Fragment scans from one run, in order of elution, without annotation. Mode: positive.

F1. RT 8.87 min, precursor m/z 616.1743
57.0612;14, 111.0856;15, 117.0956;14, 217.1210;14, 285.0965;15, 331.2696;16, 358.2295;14, 393.2763;19, 414.2281;14, 418.2935;17, 545.8813;14, 557.1637;35, 558.1638;19, 559.1508;14, 569.3136;17, 613.3450;14, 613.4137;13, 616.1802;100

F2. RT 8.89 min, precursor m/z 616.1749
112.1251;14, 162.9140;15, 175.1197;13, 197.0828;15, 213.1125;13, 239.1051;13, 266.8740;13, 269.1552;15, 316.1921;12, 320.1206;17, 333.2714;14, 382.2113;15, 557.1586;29, 557.2255;17, 558.1704;22, 613.4780;14, 614.1991;15, 616.1780;100

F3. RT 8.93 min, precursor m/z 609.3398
89.0654;5, 98.9859;4, 113.0784;4, 133.0897;6, 137.1375;6, 141.0076;5, 166.0905;5, 182.0899;5, 184.0856;4, 201.0962;4, 269.2072;4, 299.0682;5, 393.2960;4, 515.4966;5, 564.7394;4, 566.3277;5, 607.3276;10, 609.3395;100

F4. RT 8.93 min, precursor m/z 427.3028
95.0859;13, 123.1206;16, 135.1199;18, 136.9770;13, 137.1345;18, 183.0566;12, 184.0734;12, 194.1082;17, 221.1700;21, 227.1787;12, 256.1986;12, 312.2420;12, 324.3266;14, 369.1773;13, 381.1393;13, 425.1496;14, 425.2397;14, 427.3067;100

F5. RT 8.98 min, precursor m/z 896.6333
68.0401;14, 99.0495;16, 117.1022;14, 184.0778;32, 220.1339;15, 223.1511;15, 293.3179;15, 575.2900;15, 590.6094;15, 635.2879;14, 753.4675;14, 755.5086;16, 777.4547;15, 812.5424;33, 815.5276;15, 839.5297;14, 892.6885;17, 896.6338;100

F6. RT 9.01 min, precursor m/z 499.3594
94.9619;16, 109.1064;13, 118.0915;17, 124.9492;14, 133.1057;21, 153.1424;15, 162.9901;17, 177.1139;16, 227.1518;17, 232.1370;15, 233.1922;13, 234.1098;21, 315.2383;13, 333.1898;20, 417.2029;19, 431.1506;16, 449.1994;14, 499.3577;100

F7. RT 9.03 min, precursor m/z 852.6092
99.0830;13, 137.0585;15, 184.0762;55, 204.0858;14, 205.1531;11, 211.0976;11, 366.1473;13, 470.8565;11, 537.5906;13, 566.3799;12, 600.5023;15, 773.5410;12, 793.4878;24, 794.6000;15, 808.0120;18, 819.7332;12, 850.5664;13, 852.6107;100

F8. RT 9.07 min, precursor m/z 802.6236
89.0636;16, 117.0953;9, 133.0896;10, 143.1120;9, 177.1159;17, 183.2144;8, 184.0766;100, 185.0796;18, 227.2354;16, 271.2628;16, 315.2877;8, 421.3097;9, 531.3361;9, 597.4594;11, 641.4767;10, 661.6118;19, 713.5367;10, 802.6214;28

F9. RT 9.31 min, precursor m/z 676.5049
108.0873;6, 185.0877;5, 267.1244;6, 281.0966;5, 291.2176;7, 302.1045;8, 311.2607;7, 319.2250;13, 321.2425;18, 343.2170;5, 350.2534;5, 361.0947;5, 381.2987;5, 506.2864;5, 583.3706;6, 594.1619;5, 616.1790;12, 676.5030;100

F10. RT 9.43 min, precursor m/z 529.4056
90.0661;10, 118.9743;10, 124.0907;12, 133.0886;12, 135.0829;12, 135.1203;18, 185.0839;17, 194.1081;10, 257.2399;11, 289.1598;10, 289.2261;12, 296.1806;11, 349.2641;12, 377.2312;12, 413.2898;13, 421.2360;10, 527.3820;28, 529.4049;100

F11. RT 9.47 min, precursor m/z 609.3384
89.0667;4, 109.1042;4, 111.0729;5, 123.0477;4, 133.0883;5, 134.0936;6, 155.1090;4, 188.0768;4, 193.0930;5, 251.1204;4, 279.0935;5, 282.3173;4, 289.0401;4, 301.1419;8, 353.2690;4, 607.2501;4, 607.3185;6, 609.3394;100

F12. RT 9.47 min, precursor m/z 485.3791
124.0929;9, 135.1175;9, 175.0958;8, 178.8428;9, 218.1355;10, 233.1525;8, 275.7364;11, 306.3095;8, 343.2276;10, 347.8723;9, 348.2840;8, 353.1494;9, 360.1128;9, 387.2913;8, 419.7155;9, 434.4171;10, 435.3124;13, 485.3799;100

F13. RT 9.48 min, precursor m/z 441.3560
67.9008;10, 107.0934;13, 125.0244;9, 142.0764;9, 143.0970;9, 149.0862;8, 183.0755;10, 193.0874;9, 228.1864;9, 245.0000;10, 319.1713;12, 377.3377;9, 398.1515;9, 399.1636;10, 402.2912;9, 407.4268;9, 438.5024;10, 441.3527;100

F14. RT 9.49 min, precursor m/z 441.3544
107.0955;7, 146.9196;8, 147.1220;8, 151.1491;9, 164.9371;9, 171.0584;10, 175.1144;8, 207.0764;8, 224.0229;8, 262.0895;9, 272.0161;9, 275.1230;8, 275.2714;9, 312.1893;7, 361.3211;7, 380.3596;8, 393.3730;10, 441.3525;100

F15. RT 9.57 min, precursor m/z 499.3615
135.0828;5, 142.9472;4, 184.0758;4, 207.0963;4, 209.1236;4, 286.8341;4, 293.1335;4, 304.1703;4, 306.1426;4, 353.0934;5, 413.3018;4, 417.2716;5, 446.3723;5, 453.3203;5, 453.3560;8, 488.0215;5, 496.8391;4, 499.3601;100

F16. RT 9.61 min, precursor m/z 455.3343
95.0953;11, 107.0914;14, 110.1093;10, 111.0541;11, 113.0635;11, 117.0740;13, 121.0626;10, 125.1046;13, 161.1351;10, 178.1072;16, 183.0567;11, 204.9223;10, 229.1001;10, 280.2704;13, 325.2012;10, 335.2901;14, 399.3344;10, 455.3346;100

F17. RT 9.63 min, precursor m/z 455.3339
116.9923;7, 124.0856;7, 130.1592;7, 135.1198;7, 172.1363;7, 226.8761;8, 251.1362;6, 285.2977;7, 315.1975;7, 321.1952;7, 323.1432;9, 355.7466;7, 362.3493;7, 365.8388;7, 392.3305;8, 403.3497;7, 413.3503;7, 455.3339;100

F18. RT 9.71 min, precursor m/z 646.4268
234.1499;20, 262.1488;11, 280.1595;21, 347.2575;8, 362.3081;10, 367.2473;8, 401.3420;9, 419.2111;8, 443.1658;10, 474.2791;9, 475.2836;8, 575.4230;8, 585.2107;9, 586.4055;25, 587.4138;8, 604.4374;9, 644.4197;13, 646.4278;100

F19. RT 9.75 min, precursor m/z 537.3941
71.0333;3, 116.0890;3, 130.1071;4, 133.0974;3, 181.1264;7, 203.0798;3, 208.1343;3, 227.1248;3, 236.1305;8, 237.1947;3, 254.1410;4, 254.2804;3, 277.1776;3, 302.2494;3, 322.2150;3, 349.2097;3, 535.4068;4, 537.3939;100

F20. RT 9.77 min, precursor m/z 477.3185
109.1108;20, 124.0973;22, 141.0972;19, 153.0596;44, 172.1180;18, 215.0579;18, 225.1846;19, 231.2140;19, 241.1355;20, 293.1641;18, 311.2910;32, 312.1646;19, 365.1949;54, 366.1925;21, 375.3209;18, 428.3522;19, 475.3741;20, 477.3209;100

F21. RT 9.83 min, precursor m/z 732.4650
149.1324;16, 179.1088;15, 184.0745;18, 214.1641;16, 231.1097;16, 284.8213;16, 306.1707;23, 315.1994;18, 339.3134;15, 367.1900;15, 426.7536;16, 432.2780;15, 475.3138;17, 663.9511;19, 672.4449;25, 673.4572;15, 730.5592;20, 732.4651;100

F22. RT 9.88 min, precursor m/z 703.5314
60.0126;6, 133.0896;9, 145.1253;6, 163.8540;7, 166.0958;6, 175.0434;6, 181.0881;6, 215.8487;7, 276.9361;7, 355.0685;6, 377.2530;6, 463.7232;7, 553.3701;6, 668.3274;6, 670.9147;6, 675.1072;7, 701.5038;8, 703.5317;100

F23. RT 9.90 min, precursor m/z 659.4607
223.1432;14, 267.1201;15, 269.1506;11, 271.1122;15, 353.2075;22, 353.2652;12, 354.2079;11, 381.2706;13, 393.2727;12, 413.2697;22, 417.2693;13, 465.3311;22, 466.3280;15, 547.3349;18, 599.4359;42, 600.4413;12, 617.1753;17, 659.4606;100

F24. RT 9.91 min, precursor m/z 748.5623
195.1038;8, 231.0814;6, 242.8551;7, 250.1170;8, 349.0046;6, 359.2576;7, 361.2799;7, 413.2635;8, 537.3912;8, 562.3757;7, 605.5554;12, 632.2201;7, 685.4761;10, 744.4304;7, 745.5051;14, 746.4946;12, 746.5198;9, 748.5610;100

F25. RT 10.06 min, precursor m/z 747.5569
177.1193;20, 184.0786;13, 190.9311;16, 235.1817;14, 283.1166;16, 339.2441;14, 350.2683;15, 437.2865;14, 447.2050;18, 549.3239;15, 572.6182;14, 605.5445;19, 663.7982;15, 685.4861;24, 744.4706;16, 744.5640;23, 745.5112;19, 747.5561;100

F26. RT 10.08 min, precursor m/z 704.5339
188.8901;9, 190.1023;10, 223.0689;9, 224.0169;13, 230.0938;9, 273.3322;9, 303.7199;10, 341.3155;9, 344.4072;9, 403.3486;9, 482.2599;10, 536.3189;9, 537.3889;12, 605.4423;11, 625.3408;9, 701.5193;15, 702.5134;21, 704.5363;100

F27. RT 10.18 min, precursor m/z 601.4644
93.0712;14, 123.0412;13, 124.0553;12, 161.0948;12, 192.1027;13, 206.1221;16, 207.1041;23, 237.1059;14, 303.2247;14, 307.1591;13, 350.2270;14, 374.9630;13, 431.3981;12, 441.2469;15, 474.3347;13, 507.1047;16, 559.5079;15, 601.4649;100

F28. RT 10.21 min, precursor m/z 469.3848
95.0922;11, 111.0877;12, 140.1191;11, 173.1210;11, 175.0934;17, 179.1275;11, 191.1865;12, 209.0779;12, 234.2010;11, 239.1458;11, 285.2913;11, 298.2678;11, 304.1602;13, 331.2950;14, 333.1790;12, 336.3577;12, 425.3587;12, 469.3849;100

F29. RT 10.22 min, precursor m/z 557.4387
123.0965;6, 125.0648;6, 133.0050;5, 143.1210;5, 164.9348;6, 180.0387;5, 251.1587;6, 281.1401;5, 293.2089;5, 339.1454;6, 363.8879;5, 391.3160;5, 469.3570;6, 519.9705;6, 552.3005;6, 555.3833;5, 555.4224;7, 557.4402;100

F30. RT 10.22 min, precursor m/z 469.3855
91.0593;8, 95.0918;9, 96.0946;10, 109.1023;9, 151.1224;8, 173.0584;10, 190.0971;8, 193.1375;10, 226.8735;9, 231.2114;8, 306.8252;8, 308.8725;8, 343.9357;8, 407.3822;8, 421.3509;8, 467.3312;11, 467.5431;8, 469.3850;100

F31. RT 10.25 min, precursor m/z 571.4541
124.0900;6, 154.8247;3, 157.0935;5, 165.0547;6, 211.1756;3, 213.0773;6, 213.1241;4, 239.1274;4, 251.2436;4, 253.9859;3, 330.1130;3, 403.1733;3, 458.4138;3, 525.2231;3, 569.3117;7, 569.4357;7, 569.4857;4, 571.4545;100

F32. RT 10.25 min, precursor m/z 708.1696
145.1062;21, 169.0470;21, 221.0992;22, 223.0683;22, 224.0698;25, 279.0142;23, 283.2637;21, 297.0813;21, 299.0657;30, 301.0611;44, 319.1824;22, 345.9882;22, 355.0674;28, 356.0741;21, 358.0716;28, 373.0994;36, 705.8249;29, 708.1656;100

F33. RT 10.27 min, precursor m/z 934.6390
415.1734;29, 471.2376;63, 527.2979;100, 528.3020;21, 563.2266;17, 581.2355;39, 583.3625;24, 619.2953;20, 637.3007;45, 638.3036;18, 639.4330;22, 675.3513;28, 693.3617;66, 694.3641;43, 731.4208;25, 732.4191;22, 749.4269;57, 934.6458;27

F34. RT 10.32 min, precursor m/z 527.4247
94.0421;8, 94.0710;9, 123.0478;6, 124.0929;8, 143.0907;6, 184.9874;7, 189.0239;6, 233.2314;6, 243.0902;7, 281.2296;6, 323.0968;7, 345.2487;6, 350.2864;7, 377.2142;6, 399.1676;7, 407.2383;6, 525.2854;8, 527.4272;100

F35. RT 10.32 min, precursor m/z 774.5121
109.1187;11, 177.1191;11, 184.0749;100, 196.1099;10, 199.0380;10, 285.1131;10, 301.0582;10, 334.1591;10, 435.4909;10, 493.2700;11, 662.3741;10, 718.4921;18, 756.5494;25, 757.5590;18, 772.4978;15, 772.5521;15, 772.7442;10, 774.5106;84

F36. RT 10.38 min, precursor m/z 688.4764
89.0823;11, 117.0956;9, 124.0912;9, 125.1002;10, 153.1251;13, 205.0921;9, 290.1287;9, 308.1476;16, 406.8012;9, 516.2775;9, 519.1088;10, 628.4529;15, 630.4633;9, 685.3708;9, 685.4363;36, 686.4478;28, 686.6776;9, 688.4788;100

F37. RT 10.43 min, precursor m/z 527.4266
123.0412;7, 142.9663;6, 160.0872;6, 235.1754;6, 237.1273;7, 240.0533;7, 243.1337;7, 253.1026;7, 255.0798;6, 274.1906;7, 295.1518;7, 315.1923;6, 320.1844;6, 385.4004;6, 466.4496;8, 507.2928;7, 524.5942;6, 527.4270;100

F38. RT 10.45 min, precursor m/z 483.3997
56.9246;13, 95.0936;11, 96.9243;11, 109.1042;25, 159.0827;14, 217.1121;12, 254.1979;12, 257.1921;11, 345.1988;14, 376.2844;11, 403.3885;11, 441.2975;28, 442.2933;19, 480.3976;12, 481.1865;13, 481.2489;17, 481.3813;18, 483.3988;100

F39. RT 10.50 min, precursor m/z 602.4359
153.1618;6, 165.0569;6, 177.1269;9, 221.0957;6, 225.0779;8, 247.0451;6, 251.1360;6, 263.1644;6, 279.1863;6, 297.2451;6, 376.1747;15, 488.2954;12, 490.3104;20, 491.3168;14, 545.3745;9, 558.2619;7, 600.4224;37, 602.4376;100

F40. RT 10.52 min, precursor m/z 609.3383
100.0806;7, 207.1363;7, 226.0862;8, 227.0976;7, 232.1549;7, 261.1086;7, 282.3140;9, 310.3163;8, 427.1557;7, 455.2097;7, 495.2860;8, 520.5790;11, 521.5796;8, 567.4250;7, 607.2156;7, 607.3220;12, 607.4178;17, 609.3390;100

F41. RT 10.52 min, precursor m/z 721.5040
180.2063;14, 221.1934;13, 443.1442;15, 495.2644;20, 551.3438;16, 566.9848;16, 579.4153;15, 584.2773;14, 585.3060;13, 607.3945;28, 625.2557;16, 663.4529;35, 684.2014;22, 685.4338;100, 686.1473;13, 703.4167;13, 718.5090;13, 719.4972;13

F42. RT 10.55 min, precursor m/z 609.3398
142.1617;8, 173.0974;8, 188.1151;9, 190.9007;7, 191.1067;8, 193.0903;8, 241.0800;12, 245.1557;8, 282.3166;21, 283.2601;9, 296.3244;9, 353.1422;9, 361.2795;7, 404.2354;10, 539.2969;8, 570.3319;8, 607.4136;21, 609.3394;100

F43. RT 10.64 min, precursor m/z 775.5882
104.1276;15, 110.0802;18, 111.0966;27, 116.0847;16, 133.0874;18, 139.0717;14, 184.0766;47, 221.0045;14, 237.1457;15, 302.1424;16, 343.2235;15, 495.9050;14, 505.1775;16, 511.4023;18, 607.3900;16, 698.2446;15, 772.5579;18, 775.5883;100

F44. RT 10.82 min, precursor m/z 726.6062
117.0956;9, 177.1131;14, 185.0875;10, 192.9992;10, 208.1791;11, 245.0094;9, 325.3160;10, 343.2315;9, 451.2870;9, 528.8415;10, 606.5697;9, 662.7070;11, 664.4428;16, 685.4348;100, 686.4366;39, 686.5229;11, 687.4333;12, 703.4489;11

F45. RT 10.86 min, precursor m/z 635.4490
60.0295;19, 100.0568;17, 113.1418;13, 119.0872;18, 141.1398;14, 162.9951;15, 188.0797;16, 191.0375;14, 244.8509;15, 259.1309;14, 283.2652;14, 285.2375;14, 305.0171;18, 330.1100;15, 442.4589;19, 633.1647;14, 633.4556;16, 635.4493;100

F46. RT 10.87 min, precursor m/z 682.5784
85.1074;51, 89.0654;61, 111.1275;38, 203.1281;33, 269.2497;33, 294.9471;31, 449.3885;30, 451.3856;41, 495.2677;53, 539.3664;33, 547.0524;30, 549.9620;30, 551.3326;39, 607.3982;100, 609.3981;36, 639.5430;38, 663.4545;47, 664.4611;42

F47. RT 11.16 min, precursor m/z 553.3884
130.1638;9, 170.9648;7, 249.0772;7, 254.2844;21, 263.2024;14, 282.3191;16, 283.3170;10, 312.1732;11, 313.1811;100, 314.1825;33, 315.1767;8, 354.2038;7, 517.4752;7, 550.6266;66, 550.7732;9, 551.3504;9, 551.6296;37, 553.3901;32

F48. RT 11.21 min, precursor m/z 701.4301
160.0522;12, 191.1515;12, 241.0154;12, 297.8596;12, 313.3145;11, 352.9781;11, 355.0801;12, 364.1077;11, 488.2769;12, 496.4721;14, 497.4337;11, 503.3120;12, 525.3417;12, 569.3421;19, 624.4221;11, 633.4551;12, 699.4327;12, 701.4315;100

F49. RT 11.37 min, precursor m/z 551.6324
90.9852;25, 95.0897;25, 107.9694;28, 123.0455;25, 127.1539;30, 135.0135;23, 198.9370;24, 227.2055;27, 268.2923;24, 271.8487;25, 282.3119;59, 283.3175;24, 314.0674;23, 370.4078;28, 394.4319;23, 481.2562;47, 534.4008;25, 551.6260;100

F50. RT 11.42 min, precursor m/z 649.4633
95.0899;9, 123.0457;9, 213.0778;14, 227.1939;10, 264.2690;13, 265.1525;10, 294.1353;13, 301.1828;10, 312.0947;10, 421.3221;9, 477.3196;11, 484.1873;10, 537.3430;24, 538.3514;10, 606.3793;12, 647.4402;31, 647.5231;16, 649.4645;100

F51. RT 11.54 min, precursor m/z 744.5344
184.9847;11, 215.1484;11, 216.9277;11, 217.1356;11, 247.1547;11, 253.1152;11, 269.1030;11, 271.0726;11, 281.3030;12, 308.1500;14, 568.3823;12, 632.4142;14, 637.4030;12, 682.4974;12, 687.4711;11, 741.4062;12, 742.5234;19, 744.5379;100

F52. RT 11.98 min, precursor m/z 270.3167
90.8642;18, 107.9739;23, 117.0744;19, 124.0911;20, 129.0712;17, 147.1248;20, 148.0909;30, 149.0799;18, 161.1129;23, 172.0916;20, 173.0953;21, 177.0905;18, 184.1239;17, 187.1299;17, 195.0903;18, 209.1272;17, 227.1254;20, 230.1405;100

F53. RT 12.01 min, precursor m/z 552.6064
124.0907;16, 215.1279;16, 223.0628;18, 226.2566;35, 241.1262;13, 254.2870;14, 254.3215;19, 282.3188;27, 283.3169;24, 291.1459;14, 298.3430;13, 357.1540;13, 357.3380;15, 464.5198;19, 465.5257;19, 507.5433;13, 534.8787;15, 550.6237;100

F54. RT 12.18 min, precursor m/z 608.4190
137.0652;16, 139.0480;13, 177.1135;11, 177.1306;18, 264.1686;12, 282.3170;20, 283.3468;15, 295.1481;13, 415.0774;14, 447.4520;13, 474.2650;12, 489.4625;12, 508.5600;13, 554.5811;12, 605.4152;12, 605.4778;15, 606.5074;12, 608.4174;100

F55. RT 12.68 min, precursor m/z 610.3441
123.0443;13, 211.0945;14, 230.9845;14, 236.0602;15, 282.3145;13, 293.1404;13, 343.1431;13, 352.3916;14, 381.0189;14, 419.9723;13, 473.4174;17, 485.1762;14, 521.5792;24, 521.6118;14, 522.5815;14, 538.5908;22, 607.0887;15, 610.3431;100

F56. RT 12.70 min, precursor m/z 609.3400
125.1315;7, 139.1562;7, 180.1879;8, 221.0046;9, 245.1621;7, 251.1333;8, 269.1357;7, 282.3156;14, 296.3315;7, 324.3562;7, 344.3338;7, 450.4940;7, 482.5266;7, 521.5845;8, 565.4343;7, 575.3660;7, 596.3184;7, 609.3406;100

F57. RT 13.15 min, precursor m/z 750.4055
89.0655;9, 147.0764;10, 179.1170;8, 226.9471;17, 242.9233;9, 255.1246;10, 271.2563;11, 324.9079;9, 340.9719;8, 368.9982;9, 375.3601;11, 612.9222;10, 615.2422;10, 709.3785;100, 710.3858;62, 711.3791;54, 712.3799;16, 713.3772;9

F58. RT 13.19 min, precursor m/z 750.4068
89.0655;10, 133.0895;27, 135.0137;13, 158.0767;10, 158.9677;11, 194.0640;11, 205.1104;10, 216.9205;14, 221.1406;10, 226.9550;17, 270.9785;16, 283.1032;11, 341.8853;11, 709.3807;100, 710.3794;29, 711.3790;50, 712.3837;15, 713.3943;14

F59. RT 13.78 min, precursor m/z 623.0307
77.9974;55, 91.0630;50, 98.0410;59, 254.8734;59, 293.2255;63, 419.2434;77, 437.7921;53, 456.2284;57, 457.9581;50, 477.9838;85, 491.4969;72, 514.2740;57, 527.1469;53, 540.0054;84, 558.0195;73, 576.2239;53, 612.6259;53, 623.0312;100

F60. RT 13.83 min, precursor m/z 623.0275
168.0069;31, 205.1102;32, 244.1420;37, 318.9406;30, 348.1765;34, 349.1713;31, 399.8628;33, 421.2646;30, 424.3137;33, 431.7449;34, 436.8609;37, 477.9826;54, 499.8301;33, 540.0142;35, 541.0292;30, 558.0215;35, 612.3406;30, 623.0284;100

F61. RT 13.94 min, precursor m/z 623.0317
137.8414;39, 168.0095;35, 178.2134;33, 222.1228;30, 351.3588;30, 351.9461;28, 356.2981;34, 413.9761;31, 436.3210;31, 450.8311;28, 455.9716;34, 457.9922;33, 459.2991;28, 477.9962;36, 519.0001;28, 540.0063;73, 558.0410;30, 623.0323;100

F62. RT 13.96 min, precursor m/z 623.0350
113.1121;46, 152.0570;46, 259.9473;46, 287.9665;57, 289.9466;45, 311.9544;46, 331.9571;47, 362.8869;51, 368.9136;40, 394.7992;46, 404.9110;48, 412.2115;44, 455.9821;81, 526.7635;56, 540.0034;62, 566.7438;50, 577.0974;48, 623.0293;100

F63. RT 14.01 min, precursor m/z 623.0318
101.1153;26, 125.9978;27, 169.0985;38, 172.1128;27, 248.9736;29, 309.9524;32, 314.8818;31, 320.9993;35, 373.8245;34, 373.9628;33, 387.6944;30, 429.9088;33, 477.9977;59, 498.4312;31, 501.7785;28, 540.0051;100, 558.0135;52, 623.0311;42

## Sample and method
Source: Mus musculus
Instrument: maXis
Sample: method: extraction methanol-water (1:1); C18 positive ESI; genotype: germ free; health: healthy; sex: female; extract: methanol-water (1:1)
Data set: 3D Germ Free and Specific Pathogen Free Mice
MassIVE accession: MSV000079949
